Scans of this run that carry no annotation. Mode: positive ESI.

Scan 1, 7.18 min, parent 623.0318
          m/z    intensidad
---------------------------
     269.9237            37
     289.9320            64
     290.9158            45
     311.9368            39
     331.9448            99
     333.9386            40
     351.9525            67
     373.9555            40
     393.9632           196
     413.9714           132
     415.9677           125
     455.9836           182
     457.9786            66
     475.9902           176
     477.9859           331
     540.0044           862
     541.0066            94
     558.0140           259
     623.0317           999

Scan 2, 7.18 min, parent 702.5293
          m/z    intensidad
---------------------------
     116.0431            63
     120.0154            23
     268.2495            33
     290.2328            35
     351.2420            35
     352.2723            26
     374.2607           476
     375.2625           108
     432.3086            21
     699.4174            44
     699.5739            65
     700.5452            47
     702.5299           999

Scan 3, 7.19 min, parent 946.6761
          m/z    intensidad
---------------------------
     164.0867            36
     165.0883             8
     224.1468            25
     262.1292            40
     263.1328            12
     265.1342             6
     276.1114            16
     376.2016            22
     377.2388            10
     437.2880             9
     474.2987             7
     503.2337             6
     503.3031            20
     549.2501            15
     551.3598             6
     581.2788             8
     593.2834             7
     610.2314             7
     616.3950            71
     617.3999            19
     639.2462             7
     666.2654             6
     667.3146             7
     668.2981            13
     669.2838             8
     670.2511            20
     671.2485             9
     671.3048            13
     706.4908            11
     833.5883            10
     942.7100            11
     943.5618            10
     943.6865            10
     944.5966             7
     944.6962            25
     946.6750           999

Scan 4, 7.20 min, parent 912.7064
          m/z    intensidad
---------------------------
     210.1311            21
     224.1479            63
     225.1523            13
     262.1287            54
     366.1835            27
     376.2055            43
     479.2669            15
     501.2253            95
     502.2287            35
     503.3057            22
     504.3099            17
     531.2340            15
     537.2238            13
     543.2374            17
     577.2808            18
     587.2294            13
     591.2608            85
     592.2618            34
     616.3904            57
     617.3892            21
     619.2971            19
     621.2720            22
     631.2488            31
     632.2523            21
     636.2936            21
     637.3094            40
     638.2933            16
     639.2849            30
     672.5226            16
     673.2643            27
     799.6272            20
     869.5731            12
     909.5447            23
     910.5623            34
     910.6728            19
     912.7057           999

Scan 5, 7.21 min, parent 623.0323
          m/z    intensidad
---------------------------
     125.9663            43
     269.9242            46
     289.9311            58
     331.9439           104
     351.9524            80
     353.9467            47
     373.9554            44
     393.9640           206
     413.9709           109
     415.9666           137
     455.9840           160
     457.9791            60
     475.9910           184
     477.9861           341
     540.0043           880
     541.0064           118
     558.0155           302
     623.0322           999

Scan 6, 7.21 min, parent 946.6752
          m/z    intensidad
---------------------------
     164.0877             6
     224.1469            23
     225.1524             6
     262.1300            40
     263.1283             8
     276.1114            11
     353.2557             6
     376.2032            50
     379.2151             5
     474.2813             8
     503.3062            46
     504.3066             9
     549.2493            10
     581.2886             9
     592.4286             8
     616.3915            87
     617.3999            19
     632.4060             6
     665.2549             5
     669.2908             9
     670.2521            14
     670.3015             7
     706.4968            12
     833.5948             9
     834.5994             6
     930.5451             5
     944.5724             7
     944.7019            21
     946.6742           999

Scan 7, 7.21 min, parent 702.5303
          m/z    intensidad
---------------------------
     116.0430            54
     268.2518            33
     290.2312            45
     291.2364            23
     351.2439            46
     352.2736            23
     374.2597           569
     375.2626           128
     376.2630            26
     671.3797            28
     699.5651            90
     700.5507            67
     700.6749            29
     702.5298           999

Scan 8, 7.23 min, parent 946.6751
          m/z    intensidad
---------------------------
     164.0846             6
     224.1507             7
     225.1551             6
     253.0879             5
     262.1275            44
     263.1352            10
     376.2040            40
     377.2065            14
     474.2856             7
     503.3087            56
     504.3052            20
     549.2471             9
     567.2546             6
     581.2682             6
     607.2756             6
     616.3940            61
     617.4008            18
     618.3946             9
     632.3894            11
     639.2712             6
     647.2441             5
     649.3020             9
     665.2673             8
     669.2856            17
     670.2560            11
     671.3005            10
     706.4866            17
     707.4888             7
     833.5805            21
     834.5859             6
     943.5662             6
     943.7071            10
     944.5605             5
     944.6133             5
     944.6943            34
     946.6760           999

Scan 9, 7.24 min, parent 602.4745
          m/z    intensidad
---------------------------
      98.0306            61
     116.0432           241
     374.2594           999
     375.2624           320
     376.2681            46
     600.4984            73
     602.4735           134

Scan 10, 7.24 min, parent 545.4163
          m/z    intensidad
---------------------------
     191.0855           999
     192.0881           124
     223.1135            42
     545.4157           126

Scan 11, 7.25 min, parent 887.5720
          m/z    intensidad
---------------------------
     224.1478           143
     262.1282            50
     531.2369           133
     548.2411            40
     549.2496            53
     559.2325            99
     560.2358            45
     591.2604           999
     592.2633           347
     593.2686            88
     607.2547            74
     608.2643           184
     609.2700           495
     610.2733           208
     611.2792            62
     632.3878           238
     633.3917            76
     869.5642           101
     870.5640            70
     885.5612           219
     885.6536            40
     887.5743           282

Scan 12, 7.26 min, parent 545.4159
          m/z    intensidad
---------------------------
     191.0853           999
     192.0890           114
     267.1075            59
     545.4154           102

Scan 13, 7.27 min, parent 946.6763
          m/z    intensidad
---------------------------
     224.1494            30
     262.1278            44
     263.1282             9
     353.2581             7
     376.2039            35
     377.2200            10
     474.2879            12
     503.3041            29
     504.3103             7
     505.3105             6
     514.3820             7
     567.2399             6
     581.2698            14
     616.3887            85
     617.4007            14
     622.2466             7
     649.2957            10
     650.3046             7
     667.2031            10
     667.2775             8
     669.2252             6
     669.2820            17
     670.2584             9
     671.2698             9
     671.3091             9
     706.4848             6
     707.4902             9
     791.5424             6
     833.6000            10
     915.5743             7
     942.6897             7
     943.7058             7
     944.6953            35
     946.6747           999

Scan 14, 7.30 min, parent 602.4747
          m/z    intensidad
---------------------------
      98.0308            42
     116.0436           139
     374.2588           999
     375.2617           281
     602.4783            82

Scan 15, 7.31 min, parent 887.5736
          m/z    intensidad
---------------------------
     224.1478           121
     531.2350           128
     532.2382            43
     549.2490            63
     559.2313            66
     560.2365            45
     591.2588           999
     592.2628           352
     593.2628            75
     607.2559            85
     608.2602           207
     609.2704           508
     610.2734           194
     611.2756            45
     632.3890           101
     869.5579            95
     870.5612            81
     884.6459            49
     885.5610           185
     885.6695            41
     887.5679           296

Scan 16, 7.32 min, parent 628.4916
          m/z    intensidad
---------------------------
     116.0435           168
     374.2592           999
     375.2628           254
     628.4927            94

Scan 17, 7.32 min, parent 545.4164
          m/z    intensidad
---------------------------
     191.0852           999
     192.0883           109
     209.0986            41
     223.1156            42
     545.4131           124

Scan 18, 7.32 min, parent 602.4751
          m/z    intensidad
---------------------------
     116.0432           189
     374.2592           999
     375.2631           248
     602.4752            73

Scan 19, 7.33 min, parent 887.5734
          m/z    intensidad
---------------------------
     224.1485           103
     531.2377           100
     548.2375            44
     549.2482            78
     559.2349            93
     591.2598           999
     592.2627           386
     593.2692            79
     607.2572            75
     608.2605           143
     609.2705           505
     610.2753           150
     611.2762            52
     869.5615           105
     870.5638            63
     884.6666            54
     885.5571           198
     885.6786            57
     887.5707           269

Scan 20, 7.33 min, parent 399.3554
          m/z    intensidad
---------------------------
      81.0374            57
      93.0395            58
      97.0358           426
     100.0848           105
     107.0561            93
     109.0368           999
     121.0753           109
     123.0546           135
     137.1086            75
     149.1113           153
     159.0939            70
     167.9720           368
     175.1251           136
     217.1432            66
     227.1635            75
     231.1992            57
     362.2469            58
     381.3448            77
     382.3419            63
     396.4109            62
     397.3548            66
     399.3593           451

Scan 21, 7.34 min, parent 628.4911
          m/z    intensidad
---------------------------
     116.0435           182
     374.2589           999
     375.2625           261
     628.4910            95

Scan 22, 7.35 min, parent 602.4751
          m/z    intensidad
---------------------------
     116.0437           190
     374.2592           999
     375.2624           217
     602.4746            80

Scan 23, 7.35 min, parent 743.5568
          m/z    intensidad
---------------------------
      98.0303             7
     116.0427            30
     124.9930             8
     268.2527             6
     290.2365            56
     291.2382            13
     352.2749            10
     374.2601            54
     375.2599            12
     389.2673             9
     392.2714            49
     393.2720            18
     476.2970             6
     577.3182             7
     683.2615             8
     684.2756             8
     740.5432            24
     740.7292            14
     741.4649             6
     741.5096             8
     741.5540            26
     741.7310             7
     743.5547           999

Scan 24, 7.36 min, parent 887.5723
          m/z    intensidad
---------------------------
     224.1483           107
     531.2355           110
     532.2399            43
     548.2387            41
     549.2447            95
     559.2345            84
     591.2583           999
     592.2625           423
     593.2654            87
     602.4792            41
     607.2562           109
     608.2594           176
     609.2697           535
     610.2738           195
     611.2792            46
     869.5599           101
     870.5673            75
     884.6681            97
     885.5573           167
     885.6677            55
     887.5693           303

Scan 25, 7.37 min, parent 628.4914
          m/z    intensidad
---------------------------
      98.0307            42
     116.0439           179
     374.2592           999
     375.2628           241
     628.4911           102

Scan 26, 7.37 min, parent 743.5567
          m/z    intensidad
---------------------------
     116.0434            27
     251.1076             6
     268.2485            13
     290.2337            64
     291.2372            10
     352.2756            16
     353.2811             8
     374.2608            41
     375.2653             6
     392.2698            40
     393.2722            12
     394.2860             6
     506.3610             6
     539.2121             6
     597.2659            11
     599.1957             6
     641.2493            21
     642.2553            10
     643.2592             5
     683.2684            24
     684.2678             6
     685.2621             7
     686.2573             6
     739.5483             5
     740.5414            10
     740.5964             6
     740.7382            12
     740.7936            10
     741.5388            13
     741.6176            10
     741.7329            14
     743.5550           999

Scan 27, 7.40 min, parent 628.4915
          m/z    intensidad
---------------------------
      98.0307            46
     116.0436           169
     374.2592           999
     375.2627           259
     628.4913            94

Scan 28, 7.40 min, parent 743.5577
          m/z    intensidad
---------------------------
     116.0433            56
     117.0496            10
     123.0159            10
     268.2507             9
     290.2327            56
     291.2339            10
     352.2737            22
     374.2581            87
     375.2585            12
     392.2706            70
     393.2751            13
     506.3640             9
     537.2043            22
     577.3217            11
     578.3172             9
     597.2624            54
     598.2648            11
     599.2108            18
     599.2570            15
     600.2180             9
     623.2325             9
     625.2350            10
     641.2526            57
     642.2578            36
     643.2697            15
     683.2642            58
     684.2739            32
     685.2697            26
     740.5441            21
     740.6270             9
     740.7268            22
     741.5244            11
     741.5732            21
     741.6288            17
     741.7321            14
     743.5558           999

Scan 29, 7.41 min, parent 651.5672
          m/z    intensidad
---------------------------
      98.0308           219
     116.0438           999
     117.0466            64
     268.2493            42
     297.2303           128
     298.2330            50
     352.2765           263
     353.2787            83
     374.2583           136
     648.5194           261
     649.5169           122

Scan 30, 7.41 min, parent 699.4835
          m/z    intensidad
---------------------------
      98.0303            12
     116.0424            33
     186.0678            10
     195.0400            12
     195.0761            12
     206.0998            11
     311.2851           109
     312.2841            31
     329.1435             9
     340.1432            10
     352.2738            19
     358.1539            15
     374.2595           152
     375.2630            40
     390.2549             9
     392.2751            25
     400.2764            42
     407.2593            10
     527.4050            31
     528.4101            13
     535.1919            10
     613.4434           224
     614.4473           125
     615.4576            22
     696.4172            61
     696.5123            36
     696.5955            74
     697.4195            45
     697.5115            23
     697.5909            59
     699.4810           999

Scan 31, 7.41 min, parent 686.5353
          m/z    intensidad
---------------------------
      98.0306            18
     116.0442            70
     232.1521            16
     277.1267            16
     335.2481            73
     336.2469            21
     341.2534            15
     352.2747            24
     360.2448            30
     374.2585           349
     375.2649            66
     376.2672            18
     390.2544            20
     393.2396            15
     644.4900            16
     683.5487            21
     684.5261            99
     684.6700            26
     686.5345           999

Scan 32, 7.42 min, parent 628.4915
          m/z    intensidad
---------------------------
      98.0306            43
     116.0436           174
     374.2589           999
     375.2626           249
     628.4912           102

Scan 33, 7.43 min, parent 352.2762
          m/z    intensidad
---------------------------
      70.0303            55
      95.0550            45
      98.0304           886
     111.0533            42
     111.0880            81
     116.0432           999
     117.0458            53
     121.0746            53
     123.0890            54
     140.0849            71
     158.0944            56
     163.1277            72
     251.0702           119
     293.1200            51
     294.1273            62
     352.2793            54

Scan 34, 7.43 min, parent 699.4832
          m/z    intensidad
---------------------------
     116.0444            31
     140.0835            16
     164.0849            13
     195.0439            12
     248.1914            16
     290.2360            15
     311.2852            96
     312.2881            27
     340.1411            16
     352.2769            28
     358.1536            37
     374.2594           159
     375.2622            36
     390.2546            18
     392.2670            26
     400.2755            45
     407.2535            12
     473.3563            11
     527.4074            39
     528.4068            16
     613.4434           246
     614.4457           112
     615.4554            22
     684.5524            11
     696.4264            73
     696.5057            14
     696.5908            84
     697.4280            37
     697.5171            16
     697.5930            69
     697.6432            27
     699.4819           999

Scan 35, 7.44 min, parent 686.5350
          m/z    intensidad
---------------------------
      98.0296            16
     116.0435            57
     120.0149            19
     335.2467            99
     336.2515            34
     352.2747            18
     360.2429            24
     374.2594           370
     375.2636           120
     376.2549            15
     390.2530            18
     393.2437            23
     683.5255            19
     684.5292            54
     684.6152            19
     684.6689            17
     686.5352           999

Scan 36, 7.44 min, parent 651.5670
          m/z    intensidad
---------------------------
      98.0304           215
     116.0435           999
     117.0468            61
     268.2513            44
     297.2281           169
     352.2754           230
     353.2809            50
     374.2590           295
     375.2648            51
     648.5173           492
     649.5202           297

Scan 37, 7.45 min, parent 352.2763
          m/z    intensidad
---------------------------
      83.0533            43
      95.0560            47
      98.0307           999
      99.0329            64
     109.0746            57
     116.0432           859
     123.0919            41
     140.0822            90
     149.1129            44
     163.1271            64
     164.0839            42
     251.0675           103
     293.1249            62

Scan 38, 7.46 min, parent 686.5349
          m/z    intensidad
---------------------------
     116.0440            18
     290.2328            17
     335.2469            98
     360.2422            19
     374.2596           379
     375.2611            74
     390.2551            18
     644.4884            16
     684.5224            38
     686.5351           999

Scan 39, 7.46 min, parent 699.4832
          m/z    intensidad
---------------------------
     116.0423            35
     248.1841            14
     290.2346            22
     296.1499            16
     311.2838            95
     312.2891            38
     340.1436            22
     352.2776            22
     358.1550            42
     374.2608           151
     375.2652            63
     390.2561            19
     392.2683            36
     400.2778            32
     407.2538            26
     473.3524            18
     527.4048            35
     528.4022            12
     613.4435           299
     614.4488           136
     615.4499            20
     684.5531            13
     696.4208            95
     696.5904           118
     697.4200            29
     697.5964            74
     699.4843           999

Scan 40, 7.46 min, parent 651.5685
          m/z    intensidad
---------------------------
      98.0304           158
     116.0437           999
     117.0462            84
     219.1929            42
     237.0614            54
     268.2505            56
     283.2528            50
     297.2297           306
     298.2315            66
     352.2730           100
     353.2787            64
     374.2593           621
     375.2670           101
     380.2096            55
     392.2669            45
     398.2171            64
     573.2862            46
     608.4200            72
     633.3052            43
     634.3079            43
     648.5186           754
     649.5214           361

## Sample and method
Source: Moorena bouillonii
Mass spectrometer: impact HD
Run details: extract: dichloromethane-methanol (2:1); latitude and longitude as deposited: 10.57 N, 72.63 E; material: cyanobacterial biomass; shrimp association: shrimp; setting: Lakshadweep Islands
Dataset: Moorena bouillonii extracts
